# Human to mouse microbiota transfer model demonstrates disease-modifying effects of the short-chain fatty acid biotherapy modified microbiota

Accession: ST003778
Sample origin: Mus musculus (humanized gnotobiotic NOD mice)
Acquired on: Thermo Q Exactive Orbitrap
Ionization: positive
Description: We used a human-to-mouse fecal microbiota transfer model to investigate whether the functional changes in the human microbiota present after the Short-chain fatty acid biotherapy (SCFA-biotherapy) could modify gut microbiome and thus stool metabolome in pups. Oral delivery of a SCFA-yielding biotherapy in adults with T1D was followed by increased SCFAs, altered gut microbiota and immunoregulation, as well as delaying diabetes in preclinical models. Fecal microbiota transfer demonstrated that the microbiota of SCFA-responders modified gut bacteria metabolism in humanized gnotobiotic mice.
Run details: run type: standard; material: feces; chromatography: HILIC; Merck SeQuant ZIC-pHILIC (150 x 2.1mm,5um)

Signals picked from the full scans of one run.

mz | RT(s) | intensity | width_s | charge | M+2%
374.2372 | 312 | 9.5e5 | 14 | - | -
135.1018 | 312 | 8.4e5 | 19 | - | -
130.0655 | 313 | 1.3e6 | 24 | - | -
119.0352 | 313 | 1.3e6 | 18 | - | -
271.0605 | 314 | 1.7e6 | 25 | - | -
132.0738 | 314 | 1.6e6 | 23 | - | -
145.0760 | 314 | 9.1e5 | 25 | - | -
146.0606 | 315 | 4.9e6 | 19 | 1 | 55
147.1137 | 315 | 3.8e6 | 6 | - | -
204.1249 | 316 | 2.4e8 | 23 | 1 | -
136.0621 | 316 | 8.9e6 | 23 | - | -
152.1286 | 316 | 9.5e5 | 21 | - | -
178.0867 | 317 | 2.9e6 | 22 | - | -
226.1077 | 317 | 1.3e6 | 25 | - | -
147.0659 | 317 | 1.2e6 | 7 | - | -
131.0706 | 319 | 2.3e7 | 25 | - | -
147.0691 | 320 | 7.4e6 | 7 | - | -
139.0778 | 320 | 2.2e6 | 7 | - | -
147.1366 | 320 | 2.0e6 | 22 | - | -
114.0915 | 321 | 2.1e6 | 25 | - | -
204.1572 | 321 | 1.4e6 | 14 | - | -
147.0919 | 322 | 1.1e9 | 23 | 1 | -
148.0893 | 322 | 9.1e6 | 21 | 1 | -
204.0911 | 322 | 1.1e6 | 10 | - | -
219.1130 | 323 | 1.1e6 | 25 | - | -
147.1116 | 324 | 1.2e7 | 11 | - | -
147.0822 | 324 | 8.4e6 | 20 | - | -
147.0760 | 324 | 7.8e6 | 15 | - | -
137.0501 | 324 | 6.2e6 | 6 | - | -
108.0445 | 324 | 3.6e6 | 13 | - | -
132.0683 | 324 | 2.0e6 | 21 | - | -
138.0929 | 324 | 7.6e5 | 22 | - | -
149.0986 | 325 | 4.9e6 | 23 | - | -
131.0602 | 325 | 2.7e6 | 23 | - | -
137.1146 | 325 | 2.1e6 | 14 | - | -
146.0844 | 325 | 1.0e6 | 11 | - | -
139.0770 | 326 | 2.1e6 | 7 | - | -
205.0975 | 326 | 1.2e6 | 24 | - | -
147.0435 | 329 | 1.8e6 | 10 | - | -
137.0820 | 330 | 9.7e6 | 12 | - | -
137.0534 | 330 | 8.9e6 | 26 | - | -
137.0919 | 330 | 5.4e6 | 7 | - | -
137.0893 | 333 | 1.1e7 | 21 | - | -
138.0686 | 333 | 1.1e7 | 23 | - | -
137.0568 | 333 | 8.5e6 | 11 | - | -
108.0446 | 333 | 5.9e6 | 22 | - | -
139.0774 | 333 | 3.1e6 | 15 | - | -
274.9107 | 333 | 1.0e6 | 51 | - | -
212.1116 | 333 | 7.5e5 | 19 | - | -
137.0602 | 334 | 1.1e7 | 24 | 1 | -
137.0800 | 334 | 8.9e6 | 24 | - | -
135.0559 | 334 | 9.2e5 | 19 | - | -
137.0712 | 336 | 1.4e9 | 26 | 1 | -
213.0664 | 337 | 4.3e7 | 26 | 1 | -
239.1395 | 337 | 8.0e6 | 33 | 1 | -
211.1084 | 337 | 5.9e6 | 27 | - | -
182.0816 | 337 | 2.6e6 | 24 | - | -
119.0606 | 337 | 9.6e5 | 15 | - | -
137.0285 | 339 | 2.8e6 | 18 | - | -
137.0854 | 340 | 5.3e6 | 24 | - | -
137.0507 | 341 | 5.6e6 | 7 | 1 | -
137.0927 | 342 | 2.2e6 | 10 | - | -
150.0554 | 343 | 2.9e6 | 24 | - | -
137.0259 | 344 | 9.7e5 | 6 | - | -
204.1141 | 345 | 1.5e6 | 29 | - | -
93.0370 | 350 | 7.8e5 | 17 | - | -
151.0969 | 351 | 7.7e6 | 27 | 1 | -
168.1234 | 351 | 3.4e6 | 27 | 1 | -
164.0670 | 351 | 9.5e5 | 9 | - | -
175.0870 | 352 | 3.0e6 | 21 | - | -
324.2876 | 352 | 1.9e6 | 90 | - | -
164.0703 | 358 | 1.9e6 | 8 | - | -
164.1123 | 358 | 1.6e6 | 5 | - | -
110.0602 | 361 | 2.2e6 | 27 | - | -
144.9825 | 362 | 3.3e6 | 477 | - | -
164.1079 | 362 | 3.2e6 | 53 | - | -
164.0745 | 362 | 1.6e6 | 10 | - | -
164.1482 | 362 | 7.7e5 | 11 | - | -
304.1760 | 363 | 1.8e6 | 38 | - | -
164.0791 | 368 | 3.1e6 | 47 | - | -
164.0687 | 374 | 2.9e6 | 9 | 1 | -
164.1206 | 374 | 2.6e6 | 3 | - | -
164.1123 | 374 | 1.9e6 | 12 | - | -
164.0633 | 374 | 8.6e5 | 6 | - | -
223.0759 | 376 | 1.0e7 | 4 | 1 | -
164.0821 | 376 | 3.2e6 | 33 | - | -
164.1157 | 377 | 1.9e6 | 5 | - | -
387.2492 | 377 | 1.3e6 | 1076 | - | -
164.0749 | 378 | 1.3e6 | 6 | - | -
164.1210 | 381 | 1.1e6 | 16 | - | -
303.3093 | 382 | 2.6e6 | 87 | - | -
470.3709 | 386 | 4.0e6 | 345 | 1 | -
455.3503 | 387 | 1.2e6 | 397 | - | -
302.3058 | 388 | 1.3e7 | 86 | - | -
680.5151 | 392 | 3.8e6 | 162 | 1 | -
164.0935 | 397 | 3.5e8 | 53 | 1 | -
453.3443 | 397 | 2.6e7 | 903 | 1 | -
227.1759 | 397 | 1.7e7 | 872 | 1 | -
165.0904 | 397 | 6.0e6 | 53 | - | -
696.5389 | 398 | 1.1e6 | 73 | 1 | -
